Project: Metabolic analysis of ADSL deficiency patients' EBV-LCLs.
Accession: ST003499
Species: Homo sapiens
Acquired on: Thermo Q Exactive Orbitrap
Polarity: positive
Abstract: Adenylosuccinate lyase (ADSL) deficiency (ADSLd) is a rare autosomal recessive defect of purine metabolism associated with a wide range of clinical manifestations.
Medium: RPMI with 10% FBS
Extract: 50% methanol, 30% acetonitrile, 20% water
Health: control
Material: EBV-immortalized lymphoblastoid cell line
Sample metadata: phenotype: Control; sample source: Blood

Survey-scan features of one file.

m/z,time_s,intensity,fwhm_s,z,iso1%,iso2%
126.066,157,6.0e5,8,-,-,-
156.102,157,3.3e5,21,-,-,-
174.112,157,2.6e5,25,-,-,-
312.362,157,1.7e5,13,-,-,-
250.093,157,1.3e5,5,-,-,-
206.118,158,9.1e4,5,-,-,-
194.129,158,8.1e4,35,-,-,-
176.092,159,2.5e5,19,-,-,-
430.389,159,1.2e5,14,-,-,-
332.331,160,2.3e5,16,-,-,-
180.045,160,1.5e5,64,-,-,-
134.060,162,2.4e5,9,-,-,-
250.988,162,1.3e5,78,-,-,-
296.051,162,1.1e5,21,-,-,-
146.165,163,1.6e5,42,-,-,-
274.910,163,1.4e5,57,-,-,-
244.154,164,1.4e5,16,-,-,-
284.331,166,2.7e5,25,1,25,-
145.097,166,2.3e5,227,-,-,-
318.900,166,9.6e4,55,-,-,-
212.085,167,1.4e5,18,-,-,-
187.999,167,8.3e4,57,-,-,-
188.958,168,1.1e5,62,-,-,-
268.154,168,8.1e4,21,-,-,-
115.050,168,8.0e4,13,-,-,-
191.049,169,1.6e5,19,-,-,-
147.984,169,1.5e5,139,-,-,-
304.074,169,9.6e4,19,-,-,-
164.092,171,6.5e5,10,-,-,-
402.358,171,2.3e5,25,-,-,-
169.061,171,1.6e5,23,-,-,-
358.050,171,1.3e5,81,-,-,-
251.139,171,9.9e4,27,-,-,-
258.074,171,9.6e4,22,-,-,-
275.258,171,8.8e4,74,-,-,-
220.132,172,1.0e5,23,-,-,-
152.047,173,1.6e5,34,-,-,-
245.113,173,1.6e5,10,-,-,-
288.225,173,1.3e5,72,-,-,-
304.300,174,8.1e5,28,1,24,-
157.170,174,5.5e5,221,-,-,-
139.018,174,3.7e5,109,-,-,-
184.097,174,2.9e5,24,-,-,-
252.997,174,2.8e5,283,-,-,-
200.173,174,2.0e5,227,-,-,-
139.050,174,1.9e5,11,-,-,-
221.116,174,1.4e5,18,-,-,-
229.141,174,1.3e5,37,-,-,-
218.110,174,1.1e5,29,-,-,-
149.100,174,9.1e4,66,-,-,-
176.038,174,9.0e4,18,-,-,-
333.189,174,8.7e4,11,-,-,-
372.383,174,8.6e4,9,-,-,-
233.152,174,8.5e4,5,-,-,-
211.144,174,8.5e4,6,-,-,-
132.066,176,4.5e5,23,-,-,-
100.112,176,4.2e5,222,-,-,-
90.055,176,2.3e5,23,-,-,-
115.123,176,1.4e5,113,-,-,-
151.061,176,9.2e4,8,-,-,-
453.188,177,1.3e5,22,-,-,-
406.203,177,1.1e5,52,-,-,-
173.081,178,8.0e4,27,-,-,-
190.957,179,8.2e4,53,-,-,-
264.082,181,1.6e5,21,-,-,-
202.922,181,8.0e4,22,-,-,-
111.117,182,5.7e5,237,-,-,-
180.066,182,2.5e5,19,-,-,-
220.109,182,2.1e5,20,-,-,-
220.084,182,9.2e4,16,-,-,-
140.071,182,8.2e4,8,-,-,-
267.077,182,8.2e4,16,-,-,-
186.124,183,1.3e5,63,-,-,-
416.212,183,1.2e5,14,-,-,-
228.084,183,8.2e4,38,-,-,-
182.056,183,8.1e4,15,-,-,-
162.984,186,8.7e4,43,-,-,-
146.081,187,4.6e5,40,-,-,-
196.097,187,1.2e5,38,-,-,-
98.984,188,2.9e5,22,-,-,-
139.050,188,1.8e5,14,-,-,-
251.077,188,1.4e5,9,-,-,-
137.046,188,9.9e4,11,-,-,-
187.058,190,9.7e4,22,-,-,-
245.095,191,5.1e5,20,-,-,-
199.091,191,1.1e5,20,-,-,-
296.918,191,1.1e5,54,-,-,-
360.047,191,9.6e4,54,-,-,-
178.107,191,9.1e4,28,-,-,-
162.113,191,8.9e4,29,-,-,-
156.066,192,2.2e5,24,-,-,-
112.051,192,2.1e5,15,-,-,-
280.090,192,8.4e4,11,-,-,-
107.070,193,1.1e5,141,-,-,-
258.108,195,1.6e5,11,-,-,-
212.086,195,1.2e5,39,-,-,-
158.096,195,8.5e4,58,-,-,-
141.114,196,8.2e5,15,-,-,-
353.117,196,2.5e5,24,-,-,-
309.204,196,9.8e4,14,-,-,-
120.066,196,9.6e4,39,-,-,-
197.129,196,8.5e4,18,-,-,-
174.076,197,1.5e5,21,-,-,-
127.050,198,2.0e5,69,-,-,-
168.066,198,1.6e5,35,-,-,-
164.067,198,1.0e5,106,-,-,-
96.044,200,3.1e5,14,-,-,-
98.984,200,2.3e5,9,-,-,-
256.059,200,1.1e5,56,-,-,-
114.055,201,7.9e5,10,-,-,-
141.066,201,6.1e5,25,-,-,-
221.138,201,9.2e4,59,-,-,-
258.170,202,1.8e5,11,-,-,-
114.060,202,1.0e5,13,-,-,-
362.023,202,8.0e4,16,-,-,-
114.062,205,1.8e5,10,-,-,-
114.077,205,1.2e5,9,-,-,-
220.143,205,8.4e4,14,-,-,-
218.128,206,1.1e5,11,-,-,-
114.070,207,3.0e5,13,-,-,-
218.150,207,1.2e5,8,-,-,-
114.032,207,1.1e5,10,-,-,-
114.073,207,9.5e4,8,-,-,-
440.067,207,8.1e4,14,-,-,-
249.107,208,2.3e5,10,-,-,-
186.076,208,2.1e5,78,-,-,-
352.198,208,1.4e5,11,-,-,-
372.186,208,1.2e5,38,-,-,-
228.269,210,6.7e5,39,1,16,-
115.063,210,5.7e5,11,-,-,-
177.075,210,3.8e5,11,-,-,-
325.154,210,3.8e5,14,-,-,-
152.022,210,1.8e5,13,-,-,-
352.165,210,1.7e5,15,-,-,-
137.069,210,1.3e5,9,-,-,-
203.103,211,3.7e5,25,-,-,-
115.087,211,2.8e5,11,-,-,-
146.118,211,2.2e5,14,-,-,-
235.129,211,1.2e5,10,-,-,-
155.093,211,1.0e5,11,-,-,-
141.114,212,8.9e5,18,-,-,-
114.034,212,1.0e5,10,-,-,-
166.072,213,6.9e5,13,-,-,-
229.155,213,3.7e5,19,-,-,-
332.005,213,1.6e5,154,-,-,-
242.158,213,1.5e5,85,-,-,-
188.035,213,1.0e5,13,-,-,-
170.092,213,7.9e4,18,-,-,-
158.118,216,3.6e5,18,-,-,-
175.108,216,1.7e5,16,-,-,-
147.113,216,1.2e5,26,-,-,-
218.110,216,9.0e4,8,-,-,-
138.091,216,8.4e4,29,-,-,-
338.161,216,8.1e4,33,-,-,-
142.117,216,7.9e4,64,-,-,-
189.073,217,7.3e5,14,-,-,-
132.102,217,6.6e5,14,-,-,-
98.984,217,3.2e5,24,-,-,-
144.081,217,1.3e5,6,-,-,-
166.094,217,1.3e5,6,-,-,-
117.066,217,1.2e5,23,-,-,-
170.129,217,8.8e4,31,-,-,-
145.061,218,1.6e5,13,-,-,-
212.085,218,1.6e5,62,-,-,-
761.587,218,9.2e4,53,-,-,-
166.079,220,1.6e5,9,-,-,-
250.043,220,1.5e5,14,-,-,-
103.054,221,4.7e5,15,-,-,-
207.113,221,4.5e5,16,-,-,-
118.065,221,2.4e5,16,-,-,-
210.050,221,1.8e5,16,-,-,-
227.139,221,1.5e5,61,-,-,-
159.113,221,1.2e5,18,-,-,-
101.068,221,8.8e4,11,-,-,-
212.103,222,1.9e5,58,-,-,-
111.055,222,1.9e5,268,-,-,-
159.076,222,1.7e5,13,-,-,-
190.086,222,1.6e5,16,-,-,-
178.086,222,1.1e5,23,-,-,-
131.049,222,1.0e5,16,-,-,-
107.049,222,9.5e4,13,-,-,-
242.284,222,8.2e4,31,-,-,-
236.073,224,3.1e5,85,-,-,-
212.106,224,2.0e5,133,-,-,-
140.071,224,1.2e5,15,-,-,-
404.185,225,3.0e5,13,1,16,-
450.194,225,2.7e5,24,-,-,-
166.081,225,1.5e5,6,-,-,-
139.050,225,1.4e5,10,-,-,-
149.060,225,1.2e5,14,-,-,-
268.154,225,8.5e4,46,-,-,-
432.183,225,8.2e4,11,-,-,-
432.068,225,8.2e4,18,-,-,-
500.190,226,1.8e5,15,-,-,-
270.148,226,1.2e5,23,-,-,-
342.169,227,7.1e5,25,-,-,-
477.205,227,2.2e5,19,-,-,-
248.160,227,1.3e5,15,-,-,-
179.107,227,8.3e4,27,-,-,-
302.114,229,8.8e5,24,1,14,-
